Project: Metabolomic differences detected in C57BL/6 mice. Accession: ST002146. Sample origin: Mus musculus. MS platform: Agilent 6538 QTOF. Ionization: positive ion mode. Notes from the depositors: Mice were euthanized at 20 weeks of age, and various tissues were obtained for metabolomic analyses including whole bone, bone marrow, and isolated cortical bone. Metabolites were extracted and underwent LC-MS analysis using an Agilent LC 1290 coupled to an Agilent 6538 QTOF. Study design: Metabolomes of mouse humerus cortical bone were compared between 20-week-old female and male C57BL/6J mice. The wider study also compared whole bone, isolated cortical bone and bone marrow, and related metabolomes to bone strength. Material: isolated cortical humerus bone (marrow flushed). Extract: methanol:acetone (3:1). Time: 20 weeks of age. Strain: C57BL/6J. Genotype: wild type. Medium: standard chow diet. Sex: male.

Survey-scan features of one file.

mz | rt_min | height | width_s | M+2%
891.817 | 2.25 | 2.9e3 | 7 | -
915.819 | 2.25 | 1.8e3 | 11 | -
1000.807 | 2.25 | 1.7e3 | 11 | -
721.570 | 2.25 | 1.6e3 | 26 | -
991.606 | 2.27 | 8.1e3 | 27 | -
456.918 | 2.27 | 5.2e3 | 16 | -
185.958 | 2.27 | 3.9e3 | 31 | -
247.108 | 2.27 | 3.5e3 | 15 | -
151.121 | 2.27 | 3.4e3 | 29 | -
473.911 | 2.27 | 2.6e3 | 20 | -
677.877 | 2.27 | 2.4e3 | 8 | -
353.112 | 2.27 | 2.3e3 | 35 | -
609.888 | 2.27 | 2.3e3 | 20 | -
518.833 | 2.27 | 2.3e3 | 19 | -
881.830 | 2.27 | 2.2e3 | 27 | -
541.898 | 2.27 | 2.2e3 | 19 | -
879.516 | 2.27 | 1.8e3 | 15 | -
558.309 | 2.27 | 1.6e3 | 23 | -
762.847 | 2.27 | 1.5e3 | 16 | -
432.260 | 2.29 | 7.4e3 | 12 | -
1035.595 | 2.29 | 4.6e3 | 15 | -
421.232 | 2.29 | 2.8e3 | 18 | -
592.899 | 2.29 | 2.7e3 | 18 | -
813.842 | 2.29 | 2.4e3 | 22 | -
393.164 | 2.29 | 2.4e3 | 11 | -
865.843 | 2.29 | 2.1e3 | 20 | -
949.812 | 2.29 | 2.0e3 | 22 | -
705.573 | 2.29 | 1.9e3 | 12 | -
269.951 | 2.29 | 1.8e3 | 12 | -
1034.788 | 2.29 | 1.7e3 | 16 | -
372.943 | 2.29 | 1.6e3 | 14 | -
518.215 | 2.32 | 8.1e3 | 18 | -
475.298 | 2.32 | 2.6e3 | 38 | -
347.158 | 2.32 | 2.4e3 | 25 | -
644.886 | 2.32 | 2.1e3 | 27 | -
864.837 | 2.32 | 2.1e3 | 30 | -
453.164 | 2.32 | 1.9e3 | 8 | -
729.861 | 2.32 | 1.7e3 | 15 | -
233.056 | 2.34 | 8.6e3 | 18 | -
116.988 | 2.34 | 3.5e3 | 22 | -
182.113 | 2.34 | 2.7e3 | 50 | -
412.237 | 2.34 | 2.6e3 | 14 | -
643.888 | 2.34 | 2.4e3 | 20 | -
361.144 | 2.34 | 2.3e3 | 7 | -
333.144 | 2.34 | 2.0e3 | 19 | -
630.343 | 2.34 | 2.0e3 | 19 | -
882.826 | 2.34 | 1.7e3 | 18 | -
1017.802 | 2.34 | 1.6e3 | 18 | -
966.808 | 2.34 | 1.5e3 | 18 | -
983.805 | 2.34 | 1.5e3 | 10 | -
847.837 | 2.34 | 1.3e3 | 7 | -
573.815 | 2.36 | 6.3e3 | 11 | -
567.294 | 2.36 | 5.4e3 | 18 | -
321.148 | 2.36 | 4.2e3 | 14 | -
534.282 | 2.36 | 2.9e3 | 7 | -
379.188 | 2.36 | 2.8e3 | 12 | -
492.295 | 2.36 | 2.0e3 | 8 | -
1018.797 | 2.36 | 1.9e3 | 11 | -
218.108 | 2.36 | 1.9e3 | 11 | -
576.902 | 2.36 | 1.9e3 | 22 | -
830.836 | 2.36 | 1.9e3 | 12 | -
593.890 | 2.36 | 1.8e3 | 19 | -
848.847 | 2.36 | 1.8e3 | 16 | -
189.067 | 2.39 | 3.9e3 | 16 | -
1000.663 | 2.39 | 3.4e3 | 23 | -
933.823 | 2.39 | 3.1e3 | 25 | -
259.086 | 2.39 | 2.7e3 | 15 | -
482.803 | 2.39 | 2.4e3 | 35 | -
285.947 | 2.39 | 2.2e3 | 22 | -
1246.722 | 2.39 | 2.1e3 | 7 | -
780.857 | 2.39 | 1.7e3 | 22 | -
328.910 | 2.41 | 6.9e3 | 22 | -
974.772 | 2.41 | 5.2e3 | 16 | -
200.970 | 2.41 | 4.7e3 | 34 | -
1001.552 | 2.41 | 4.6e3 | 15 | -
510.336 | 2.41 | 4.2e3 | 11 | -
326.373 | 2.41 | 4.1e3 | 22 | -
467.280 | 2.41 | 3.4e3 | 22 | -
196.128 | 2.41 | 2.2e3 | 20 | -
421.896 | 2.41 | 1.9e3 | 10 | -
113.105 | 2.41 | 1.8e3 | 30 | -
433.200 | 2.41 | 1.7e3 | 10 | -
617.850 | 2.43 | 8.9e3 | 22 | -
489.813 | 2.43 | 8.9e3 | 33 | -
753.826 | 2.43 | 7.5e3 | 19 | -
685.842 | 2.43 | 7.4e3 | 16 | -
634.839 | 2.43 | 7.0e3 | 12 | -
929.606 | 2.43 | 7.0e3 | 11 | -
332.325 | 2.43 | 5.5e3 | 25 | -
1025.769 | 2.43 | 4.1e3 | 20 | -
1008.771 | 2.43 | 3.8e3 | 18 | -
1042.760 | 2.43 | 3.7e3 | 16 | -
157.140 | 2.43 | 3.1e3 | 23 | -
580.323 | 2.43 | 2.6e3 | 10 | -
1018.539 | 2.43 | 2.6e3 | 5 | -
923.540 | 2.43 | 2.1e3 | 7 | -
899.821 | 2.43 | 1.6e3 | 15 | -
590.835 | 2.43 | 1.5e3 | 7 | -
345.902 | 2.45 | 8.2e3 | 8 | -
770.812 | 2.45 | 8.0e3 | 10 | -
